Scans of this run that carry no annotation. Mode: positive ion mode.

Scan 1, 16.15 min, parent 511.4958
174.209[73]
199.162[82]
201.060[74]
213.096[93]
214.054[75]
215.065[127]
216.085[109]
258.088[999]
259.028[175]
283.227[110]
303.061[201]
327.170[166]
439.446[66]
465.267[74]
467.204[304]
493.328[105]
495.396[205]
502.905[72]

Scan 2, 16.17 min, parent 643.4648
259.212[133]
371.218[180]
379.166[174]
427.122[242]
449.196[199]
467.217[132]
473.138[999]
474.145[295]
475.137[769]
476.245[260]
493.181[146]
511.161[264]
555.211[378]
556.190[242]
599.277[849]
624.371[210]
625.311[401]
641.410[673]

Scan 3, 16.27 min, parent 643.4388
423.224[143]
435.286[172]
449.260[169]
473.176[561]
474.110[272]
475.156[999]
476.170[222]
493.223[179]
494.054[168]
511.211[138]
556.215[233]
575.426[153]
581.298[138]
599.284[869]
600.293[162]
625.369[178]
626.191[160]
641.429[199]

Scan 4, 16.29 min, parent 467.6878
189.211[484]
198.888[476]
215.078[451]
239.028[640]
243.078[443]
259.029[951]
283.150[573]
300.288[495]
336.234[521]
337.181[497]
338.111[547]
379.144[424]
421.277[768]
423.310[753]
433.254[549]
445.300[564]
449.270[531]
451.374[999]

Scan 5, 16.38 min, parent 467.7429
239.048[560]
240.034[519]
259.055[862]
283.136[669]
299.170[448]
311.072[584]
327.133[533]
337.200[950]
339.347[394]
355.029[622]
384.209[392]
422.196[403]
423.122[999]
423.335[566]
425.834[418]
442.732[423]
451.313[881]
452.310[522]

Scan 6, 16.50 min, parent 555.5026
285.082[285]
327.109[305]
336.898[327]
347.090[313]
371.111[652]
379.197[257]
408.037[365]
449.213[233]
467.263[510]
493.169[244]
509.429[283]
511.241[999]
519.423[953]
532.649[372]
537.469[291]
538.227[231]
539.235[234]
553.361[248]

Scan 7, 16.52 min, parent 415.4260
116.030[184]
128.143[342]
172.052[999]
173.150[75]
208.013[74]
229.902[578]
230.945[117]
231.914[130]
261.114[70]
263.134[80]
285.957[152]
287.080[48]
288.361[47]
302.007[62]
315.233[46]
339.010[77]
395.180[44]
413.310[131]

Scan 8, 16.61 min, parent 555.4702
256.131[303]
257.068[263]
305.115[206]
314.109[199]
327.118[182]
371.011[266]
373.055[173]
386.190[210]
408.019[956]
449.210[171]
467.143[206]
493.245[254]
509.366[180]
511.200[999]
512.333[195]
519.424[459]
537.413[252]
539.358[168]

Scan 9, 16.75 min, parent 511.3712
235.070[160]
259.040[223]
283.207[539]
303.129[342]
311.236[186]
327.160[804]
347.233[168]
371.176[195]
449.234[386]
465.380[534]
467.170[999]
483.272[166]
492.463[330]
493.282[368]
494.322[242]
495.210[531]
495.563[225]
507.305[544]

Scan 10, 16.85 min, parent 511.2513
256.195[320]
259.164[177]
261.103[190]
283.110[894]
284.241[185]
303.126[463]
327.178[632]
355.197[473]
407.179[295]
423.229[309]
466.336[207]
467.163[999]
468.230[188]
491.490[247]
492.372[227]
493.265[436]
494.511[397]
495.239[767]

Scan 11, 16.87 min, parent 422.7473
120.133[15]
134.051[145]
135.148[26]
148.081[137]
149.048[17]
162.167[16]
296.242[41]
322.237[50]
323.172[46]
336.233[999]
337.257[273]
338.231[59]
350.251[101]
351.325[67]
352.239[19]
364.283[25]
377.234[32]
387.142[15]

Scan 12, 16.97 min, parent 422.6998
120.027[19]
134.058[86]
148.103[112]
162.097[37]
195.102[35]
296.194[41]
322.241[84]
323.236[39]
336.240[999]
337.253[290]
338.267[51]
350.274[98]
351.316[90]
352.275[30]
361.038[16]
364.182[19]
377.243[29]
378.295[31]

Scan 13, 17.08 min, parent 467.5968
189.050[210]
191.205[213]
196.189[296]
203.045[200]
239.103[985]
259.090[209]
283.139[462]
300.158[316]
314.053[260]
337.038[216]
339.167[445]
355.001[257]
381.080[299]
392.353[489]
410.311[217]
421.309[452]
423.191[288]
451.251[999]

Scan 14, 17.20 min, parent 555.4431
215.116[257]
235.237[222]
298.991[152]
327.164[350]
371.102[194]
405.185[218]
407.982[659]
408.997[216]
423.156[172]
455.335[155]
467.228[244]
497.394[179]
511.236[999]
512.284[353]
536.489[651]
538.410[290]
539.235[143]
553.284[250]

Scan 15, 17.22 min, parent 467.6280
171.048[375]
175.173[376]
199.040[362]
235.007[659]
239.109[784]
259.132[553]
283.148[999]
335.086[634]
337.064[456]
339.142[651]
355.044[450]
392.141[384]
421.261[392]
422.285[529]
423.204[642]
449.211[391]
450.225[393]
451.181[836]

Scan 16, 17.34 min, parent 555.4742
235.033[193]
327.092[166]
351.939[149]
371.121[278]
408.091[999]
409.038[302]
449.182[167]
467.223[505]
493.266[323]
508.852[154]
511.259[966]
521.089[207]
536.418[325]
537.157[646]
539.011[154]
539.404[250]
540.148[184]
553.270[237]

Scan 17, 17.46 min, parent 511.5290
259.077[105]
283.197[695]
303.042[337]
326.994[290]
343.185[118]
361.225[168]
423.190[265]
425.179[102]
431.395[155]
450.264[131]
465.357[182]
467.202[999]
491.268[107]
492.318[151]
493.337[493]
494.838[121]
495.359[309]
509.156[108]

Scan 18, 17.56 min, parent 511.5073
214.993[227]
257.256[197]
273.084[224]
283.135[212]
303.017[234]
311.332[219]
314.928[203]
327.107[631]
328.277[228]
343.131[245]
423.129[234]
449.183[221]
466.434[320]
467.153[999]
482.428[270]
493.349[464]
495.217[528]
495.397[438]

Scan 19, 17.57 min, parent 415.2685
116.058[261]
128.156[208]
172.108[999]
173.056[91]
174.011[74]
188.975[71]
208.011[124]
229.884[508]
230.890[121]
231.850[99]
263.152[63]
285.960[164]
287.869[130]
339.094[136]
341.035[55]
371.151[64]
395.218[77]
396.397[115]

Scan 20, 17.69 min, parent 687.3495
268.952[39]
269.977[55]
355.026[235]
356.051[195]
357.014[113]
358.064[43]
359.178[57]
375.070[42]
429.058[564]
430.043[999]
431.015[593]
432.005[191]
433.086[41]
515.255[43]
599.201[53]
600.228[155]
643.302[137]
667.738[39]

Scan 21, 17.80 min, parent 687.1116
268.872[63]
270.961[55]
342.934[59]
355.025[139]
355.955[170]
357.040[96]
358.948[62]
360.074[60]
360.972[44]
361.705[57]
429.050[474]
430.034[999]
431.014[541]
431.981[200]
515.264[42]
599.226[36]
640.505[45]
643.309[94]

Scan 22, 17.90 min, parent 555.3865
361.143[247]
407.924[267]
423.221[212]
467.173[461]
493.186[505]
509.192[339]
511.229[999]
512.267[233]
529.647[312]
531.196[420]
534.181[237]
534.694[275]
535.972[347]
536.442[960]
537.441[605]
540.897[445]
545.466[900]
546.893[405]

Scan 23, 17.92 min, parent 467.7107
259.156[327]
300.158[326]
317.279[297]
326.690[285]
335.118[307]
337.160[999]
337.666[363]
339.120[581]
391.265[479]
405.231[336]
420.294[401]
423.221[430]
445.248[410]
449.250[335]
462.888[474]
464.036[615]
464.364[328]
465.339[462]

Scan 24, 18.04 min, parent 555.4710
347.137[333]
384.215[286]
405.153[405]
423.184[477]
467.300[429]
469.456[332]
493.125[870]
495.448[298]
511.182[999]
512.246[446]
514.173[390]
530.119[463]
530.581[300]
531.734[323]
536.105[421]
536.453[562]
537.350[747]
546.285[324]

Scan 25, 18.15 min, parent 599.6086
177.169[379]
303.351[397]
474.178[634]
483.145[385]
527.520[849]
543.312[427]
543.630[448]
544.433[415]
545.448[713]
551.486[442]
555.260[916]
562.490[662]
579.799[579]
580.447[999]
581.111[948]
582.258[725]
583.412[450]
586.929[595]

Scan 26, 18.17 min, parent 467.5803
182.928[440]
386.166[503]
422.368[515]
438.199[475]
442.958[490]
444.150[494]
444.723[785]
447.247[425]
447.672[878]
456.678[426]
459.835[418]
461.717[523]
463.226[420]
463.530[434]
463.813[462]
464.297[561]
464.833[999]
465.089[443]

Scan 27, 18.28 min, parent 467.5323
370.051[746]
380.114[525]
426.003[660]
443.515[899]
443.933[529]
444.101[485]
445.166[642]
446.746[599]
447.503[999]
447.788[443]
448.080[664]
448.800[844]
449.048[455]
461.238[681]
463.101[998]
464.670[817]
465.532[602]
465.895[748]

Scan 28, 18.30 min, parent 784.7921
479.959[257]
599.516[999]
600.384[245]
600.615[254]
696.834[325]
698.127[214]
701.397[286]
705.804[272]
721.737[276]
724.279[209]
725.618[206]
736.234[391]
761.917[221]
763.498[377]
764.391[214]
768.668[205]
779.400[218]
782.646[216]

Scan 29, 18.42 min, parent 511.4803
209.147[251]
302.157[243]
327.097[269]
336.113[329]
379.077[236]
386.272[260]
394.175[394]
403.228[265]
449.200[255]
465.878[249]
467.240[999]
485.576[257]
487.562[241]
493.315[229]
493.741[196]
495.352[264]
496.135[374]
497.303[260]

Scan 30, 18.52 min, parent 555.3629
362.800[292]
429.267[512]
455.321[694]
456.934[279]
463.567[380]
467.223[659]
469.103[308]
491.190[350]
493.019[277]
495.877[302]
496.242[304]
511.237[999]
527.890[366]
531.490[357]
532.656[309]
535.414[286]
536.338[525]
553.653[325]

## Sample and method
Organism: Fungi
MS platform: amaZon X
Preparation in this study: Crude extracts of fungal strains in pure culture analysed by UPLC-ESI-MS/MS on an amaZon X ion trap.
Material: crude extract of pure fungal culture
Method: UPLC-ESI-MS/MS, amaZon X
Setting: root endosphere isolate
Study: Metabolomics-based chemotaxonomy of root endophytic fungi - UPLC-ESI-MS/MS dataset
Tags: Endophytes, Fungi
